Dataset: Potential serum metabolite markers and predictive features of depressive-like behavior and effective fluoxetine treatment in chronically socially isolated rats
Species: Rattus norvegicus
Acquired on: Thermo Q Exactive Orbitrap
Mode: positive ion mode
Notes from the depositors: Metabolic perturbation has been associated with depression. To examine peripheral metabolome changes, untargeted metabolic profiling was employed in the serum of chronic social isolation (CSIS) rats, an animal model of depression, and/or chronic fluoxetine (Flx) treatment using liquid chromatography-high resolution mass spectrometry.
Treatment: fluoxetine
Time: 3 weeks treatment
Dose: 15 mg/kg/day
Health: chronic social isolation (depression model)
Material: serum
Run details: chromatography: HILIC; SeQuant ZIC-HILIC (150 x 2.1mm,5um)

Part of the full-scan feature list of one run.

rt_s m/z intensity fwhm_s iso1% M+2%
131 79.0289 2.9e5 55 - -
131 143.0852 2.8e5 29 - -
131 219.1736 2.5e5 13 - -
131 116.0615 2.5e5 26 - -
131 67.0416 2.3e5 55 - -
131 144.0930 2.2e5 26 - -
131 152.0258 2.0e5 26 - -
131 172.0877 1.8e5 29 - -
131 293.1039 1.3e5 16 - -
131 170.0960 9.9e4 46 - -
131 116.0571 8.2e4 19 - -
131 142.0773 8.1e4 26 - -
131 138.0095 8.0e4 23 - -
131 182.9847 7.4e4 56 - -
131 116.1067 7.2e4 85 - -
131 545.2061 6.8e4 13 - -
131 246.0648 6.2e4 23 - -
131 156.0805 6.2e4 23 - -
131 542.8428 5.1e4 29 - -
131 89.0372 4.8e4 26 - -
131 102.0452 4.4e4 23 - -
131 184.0331 4.0e4 23 - -
135 225.0810 1.1e6 26 - -
135 83.0629 7.8e5 23 - -
135 534.1443 7.5e5 13 - -
135 61.0397 6.9e5 26 - -
135 248.0829 5.1e5 26 15 37
135 447.1583 4.6e5 16 - -
135 227.0779 3.2e5 26 - -
135 449.1552 2.8e5 16 - -
135 153.0275 2.1e5 29 - -
135 207.0698 1.8e5 23 - -
135 390.3350 1.3e5 42 - -
135 430.1246 1.1e5 13 - -
135 224.1740 1.1e5 23 - -
135 179.0433 8.5e4 26 - -
135 194.1173 7.7e4 26 - -
135 256.2993 6.7e4 16 - -
135 542.8219 6.5e4 33 - -
135 82.0415 5.6e4 75 - -
135 164.0369 4.9e4 19 - -
138 60.0445 6.2e5 46 - -
138 130.1587 3.2e5 78 - -
138 366.3353 2.3e5 33 - -
138 370.3666 2.0e5 26 - -
138 564.3571 1.9e5 13 - -
138 226.1431 1.7e5 13 - -
138 284.3302 1.2e5 52 - -
138 368.3512 1.0e5 46 - -
138 83.0803 8.2e4 39 - -
138 100.0391 4.7e4 33 - -
141 342.3354 3.9e5 33 29 -
141 141.1019 3.3e5 13 - -
141 272.0592 2.8e5 10 - -
141 118.1223 8.2e4 52 - -
141 220.0881 8.1e4 13 - -
141 298.1275 5.5e4 17 - -
144 61.0398 8.8e5 62 - -
144 231.1332 7.3e5 10 - -
144 88.0391 7.0e5 59 - -
144 74.0963 5.2e5 62 5 -
144 86.0962 4.0e5 23 - -
144 134.0809 3.7e5 13 - -
144 386.1353 3.2e5 30 18 30
144 160.0965 2.1e5 13 - -
144 83.0568 1.8e5 13 - -
144 440.1934 1.7e5 13 - -
144 206.1019 1.7e5 10 - -
144 102.1275 1.7e5 98 - -
144 125.0707 1.3e5 13 - -
144 145.0968 1.3e5 13 - -
144 248.1134 1.2e5 10 - -
144 239.1480 1.1e5 13 - -
144 209.0915 1.0e5 20 - -
144 154.0689 6.2e4 33 - -
144 275.1025 5.9e4 17 - -
144 322.1308 4.6e4 23 - -
144 192.1015 4.2e4 10 - -
144 168.1227 3.4e4 27 - -
144 129.1384 3.2e4 23 - -
144 145.0493 2.7e4 20 - -
144 196.1258 2.7e4 20 - -
144 210.1121 2.1e4 23 - -
148 116.0704 1.4e6 17 6 -
148 146.0809 8.7e5 13 - -
148 217.1178 8.5e5 13 8 -
148 261.1438 6.0e5 13 16 -
148 198.0757 5.4e5 20 - -
148 195.0761 2.7e5 13 - -
148 169.0968 2.4e5 17 - -
148 88.0755 2.1e5 43 - -
148 238.1065 1.1e5 10 - -
148 223.1437 1.1e5 13 - -
148 292.0841 1.0e5 10 - -
148 112.0754 1.0e5 20 - -
148 241.1539 8.8e4 13 - -
148 269.1488 8.1e4 13 - -
148 199.1073 7.5e4 13 - -
148 108.0805 5.6e4 27 - -
148 287.1591 4.9e4 13 - -
148 189.1230 4.7e4 13 - -
148 141.1132 4.4e4 27 - -
148 172.0964 3.6e4 17 - -
148 196.0965 2.7e4 23 - -
151 110.0599 8.8e5 13 - -
151 190.0164 7.0e5 10 - -
151 281.1488 5.0e5 13 - -
151 150.0578 4.5e5 10 - -
151 167.0733 3.3e5 17 - -
151 264.1435 3.0e5 27 14 -
151 180.0876 2.5e5 13 - -
151 510.2684 1.3e5 13 - -
151 202.1070 1.1e5 17 - -
151 96.0442 1.0e5 17 - -
151 226.1066 6.7e4 27 - -
151 126.0547 6.4e4 17 - -
151 236.0582 6.0e4 13 - -
151 175.1074 5.7e4 13 - -
151 290.1225 4.6e4 20 - -
151 136.0391 3.7e4 17 - -
151 477.2472 3.4e4 13 - -
151 420.2216 2.3e4 13 - -
154 86.0598 1.1e6 20 - -
154 307.0738 5.3e5 13 - -
154 240.0781 2.0e5 30 - -
154 161.0918 1.2e5 10 - -
154 112.0503 1.2e5 17 - -
154 245.1125 9.5e4 13 - -
154 608.3834 7.3e4 23 - -
154 126.0660 6.8e4 17 - -
154 304.1568 5.0e4 17 - -
154 223.0631 4.1e4 13 - -
154 151.0750 3.7e4 23 - -
154 195.0683 3.2e4 17 - -
154 260.1488 3.1e4 13 - -
154 515.3138 3.1e4 23 - -
154 122.0842 2.1e4 23 - -
154 209.1378 1.9e4 20 - -
158 251.1206 1.5e6 17 11 4
158 267.0968 3.7e5 13 - -
158 140.0704 3.4e5 13 - -
158 168.0765 1.7e5 13 - -
158 250.1279 1.2e5 23 - -
158 340.1567 8.2e4 13 - -
158 626.4611 7.9e4 17 - -
158 183.0762 7.6e4 17 - -
158 220.0812 6.2e4 20 - -
158 212.1487 5.6e4 17 - -
158 120.0806 5.0e4 36 - -
158 234.1331 2.9e4 17 - -
158 215.1022 2.8e4 13 - -
158 237.1049 2.4e4 17 - -
161 108.0476 4.6e5 13 - -
161 90.0370 3.8e5 13 - -
161 113.0343 2.1e5 10 - -
161 373.1337 2.1e5 13 - -
161 206.1018 1.5e5 13 - -
161 258.0789 1.1e5 13 - -
161 278.1226 8.0e4 13 - -
161 375.1300 7.6e4 13 - -
161 204.1227 5.2e4 20 - -
161 200.0914 4.7e4 27 - -
164 402.1302 6.7e5 13 - -
164 132.0475 5.8e5 13 - -
164 598.4299 3.8e5 13 31 -
164 127.0387 3.5e5 10 - -
164 172.0398 2.9e5 10 - -
164 404.1270 1.8e5 13 - -
164 210.1484 1.3e5 17 - -
164 188.0914 5.8e4 27 - -
164 627.5328 5.5e4 33 - -
164 357.1020 3.6e4 13 - -
164 97.0394 3.3e4 13 - -
168 104.1068 9.7e5 26 - -
168 116.0703 6.3e5 23 - -
168 400.1145 6.1e5 13 - -
168 414.1302 5.0e5 13 - -
168 245.0944 4.8e5 10 - -
168 64.0158 4.2e5 36 - -
168 255.1331 3.7e5 10 - -
168 105.0421 3.6e5 26 - -
168 144.0653 3.6e5 17 - -
168 124.0755 3.2e5 13 - -
168 251.0841 3.0e5 10 - -
168 204.0863 3.0e5 13 - -
168 173.0846 2.6e5 10 - -
168 208.0965 2.6e5 13 - -
168 181.0967 2.2e5 10 - -
168 176.0914 1.6e5 10 - -
168 147.0550 1.6e5 13 - -
168 152.0702 1.6e5 13 - -
168 87.0551 1.4e5 10 - -
168 228.1952 1.3e5 33 - -
168 142.0860 1.1e5 13 - -
168 174.0758 9.4e4 13 - -
168 83.0546 9.4e4 10 - -
168 168.0651 9.1e4 13 - -
168 186.0757 7.2e4 27 - -
168 83.0711 5.5e4 23 - -
168 119.0894 4.8e4 10 - -
